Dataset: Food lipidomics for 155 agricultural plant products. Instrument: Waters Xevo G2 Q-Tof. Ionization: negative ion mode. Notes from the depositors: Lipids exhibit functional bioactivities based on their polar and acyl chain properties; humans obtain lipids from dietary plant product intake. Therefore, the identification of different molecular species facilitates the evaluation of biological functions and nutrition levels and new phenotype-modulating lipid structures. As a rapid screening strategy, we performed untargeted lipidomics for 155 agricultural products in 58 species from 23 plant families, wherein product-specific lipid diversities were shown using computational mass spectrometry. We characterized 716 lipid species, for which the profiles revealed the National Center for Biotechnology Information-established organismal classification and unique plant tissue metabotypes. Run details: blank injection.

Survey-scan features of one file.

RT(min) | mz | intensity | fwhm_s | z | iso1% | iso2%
2.57 | 142.884 | 1.9e2 | 3 | - | - | -
2.57 | 106.036 | 9.7e1 | 2 | - | - | -
2.57 | 109.039 | 4.0e2 | 2 | - | - | -
2.57 | 182.837 | 1.3e2 | 3 | - | - | -
2.58 | 162.839 | 3.8e2 | 3 | - | - | -
2.58 | 324.712 | 2.5e2 | 2 | - | - | -
2.58 | 160.048 | 2.1e2 | 2 | - | - | -
2.59 | 106.039 | 2.1e2 | 1 | - | - | -
2.59 | 111.009 | 1.7e2 | 2 | - | - | -
2.59 | 299.212 | 1.3e2 | 2 | - | - | -
2.59 | 261.896 | 3.4e2 | 2 | - | - | -
2.59 | 199.805 | 2.5e2 | 4 | - | - | -
2.60 | 168.883 | 1.9e2 | 3 | - | - | -
2.60 | 132.869 | 1.6e2 | 2 | - | - | -
2.60 | 142.041 | 1.3e2 | 3 | - | - | -
2.60 | 167.881 | 1.0e2 | 2 | - | - | -
2.61 | 189.860 | 3.5e2 | 3 | - | - | -
2.61 | 180.848 | 2.9e2 | 2 | - | - | -
2.61 | 116.026 | 1.2e2 | 3 | - | - | -
2.61 | 313.972 | 9.5e1 | 2 | - | - | -
2.62 | 168.888 | 3.5e2 | 2 | - | - | -
2.63 | 610.379 | 2.9e2 | 1 | - | - | -
2.63 | 318.714 | 1.6e2 | 2 | - | - | -
2.64 | 136.052 | 2.0e2 | 1 | - | - | -
2.64 | 146.964 | 1.7e2 | 4 | - | - | -
2.64 | 182.838 | 1.5e2 | 2 | - | - | -
2.64 | 191.018 | 1.5e2 | 2 | - | - | -
2.64 | 107.025 | 1.4e2 | 3 | - | - | -
2.65 | 120.057 | 2.1e2 | 1 | - | - | -
2.65 | 299.205 | 2.0e2 | 2 | - | - | -
2.65 | 223.843 | 1.6e2 | 2 | - | - | -
2.66 | 214.882 | 3.0e2 | 5 | - | - | -
2.66 | 142.038 | 1.1e2 | 2 | - | - | -
2.67 | 162.837 | 3.5e2 | 3 | - | - | -
2.67 | 261.896 | 3.4e2 | 1 | - | - | -
2.67 | 164.837 | 1.2e2 | 2 | - | - | -
2.67 | 132.866 | 1.1e2 | 3 | - | - | -
2.67 | 142.888 | 2.8e2 | 2 | - | - | -
2.67 | 146.884 | 2.3e2 | 1 | - | - | -
2.67 | 189.859 | 3.5e2 | 1 | - | - | -
2.68 | 320.715 | 3.8e2 | 4 | - | - | -
2.68 | 121.041 | 2.4e2 | 1 | - | - | -
2.68 | 214.876 | 1.8e2 | 2 | - | - | -
2.69 | 143.869 | 2.3e2 | 3 | - | - | -
2.69 | 119.022 | 9.6e1 | 2 | - | - | -
2.69 | 142.880 | 2.7e2 | 1 | - | - | -
2.70 | 216.879 | 3.8e2 | 2 | - | - | -
2.70 | 320.720 | 3.3e2 | 2 | - | - | -
2.70 | 255.822 | 2.0e2 | 3 | - | - | -
2.70 | 136.052 | 1.2e2 | 2 | - | - | -
2.71 | 144.880 | 3.3e2 | 5 | - | - | -
2.72 | 245.898 | 2.1e2 | 1 | - | - | -
2.72 | 263.891 | 3.0e2 | 2 | - | - | -
2.72 | 191.862 | 1.3e2 | 2 | - | - | -
2.72 | 201.807 | 9.4e1 | 3 | - | - | -
2.73 | 225.924 | 2.1e2 | 2 | - | - | -
2.73 | 137.038 | 1.8e2 | 2 | - | - | -
2.73 | 124.053 | 1.5e2 | 4 | - | - | -
2.73 | 210.946 | 9.5e1 | 5 | - | - | -
2.73 | 142.042 | 6.7e1 | 2 | - | - | -
2.74 | 259.820 | 3.2e2 | 2 | - | - | -
2.74 | 107.024 | 1.4e2 | 3 | - | - | -
2.75 | 257.823 | 1.7e2 | 2 | - | - | -
2.76 | 263.885 | 3.5e2 | 2 | - | - | -
2.77 | 122.896 | 1.2e2 | 4 | - | - | -
2.77 | 168.889 | 2.3e2 | 2 | - | - | -
2.77 | 322.714 | 3.4e2 | 2 | - | - | -
2.77 | 136.051 | 1.5e2 | 5 | - | - | -
2.78 | 142.885 | 2.3e2 | 3 | - | - | -
2.78 | 216.884 | 2.1e2 | 2 | - | - | -
2.79 | 261.896 | 2.0e2 | 2 | - | - | -
2.80 | 143.864 | 1.7e2 | 2 | - | - | -
2.81 | 299.864 | 1.6e2 | 1 | - | - | -
2.81 | 263.891 | 1.6e2 | 3 | - | - | -
2.81 | 320.720 | 3.7e2 | 5 | - | - | -
2.81 | 174.958 | 2.4e2 | 3 | - | - | -
2.81 | 245.896 | 1.8e2 | 5 | - | - | -
2.81 | 106.041 | 1.5e2 | 7 | - | - | -
2.81 | 142.880 | 2.2e2 | 2 | - | - | -
2.81 | 299.200 | 1.9e2 | 2 | - | - | -
2.81 | 121.041 | 1.7e2 | 3 | - | - | -
2.81 | 130.039 | 1.5e2 | 4 | - | - | -
2.82 | 182.835 | 1.3e2 | 2 | - | - | -
2.82 | 120.059 | 9.1e1 | 2 | - | - | -
2.82 | 164.835 | 3.1e2 | 2 | - | - | -
2.83 | 191.018 | 3.1e2 | 3 | - | - | -
2.83 | 199.807 | 3.8e2 | 3 | - | - | -
2.83 | 299.872 | 2.2e2 | 1 | - | - | -
2.83 | 102.951 | 7.9e1 | 2 | - | - | -
2.84 | 144.877 | 2.0e2 | 2 | - | - | -
2.84 | 318.716 | 2.0e2 | 3 | - | - | -
2.84 | 142.884 | 1.6e2 | 2 | - | - | -
2.84 | 320.714 | 3.8e2 | 3 | - | - | -
2.85 | 320.721 | 3.8e2 | 4 | - | - | -
2.85 | 143.868 | 2.4e2 | 2 | - | - | -
2.86 | 107.030 | 1.1e2 | 1 | - | - | -
2.86 | 134.865 | 8.9e1 | 2 | - | - | -
2.87 | 216.881 | 2.1e2 | 3 | - | - | -
2.87 | 100.930 | 1.9e2 | 2 | - | - | -
2.88 | 324.717 | 1.8e2 | 2 | - | - | -
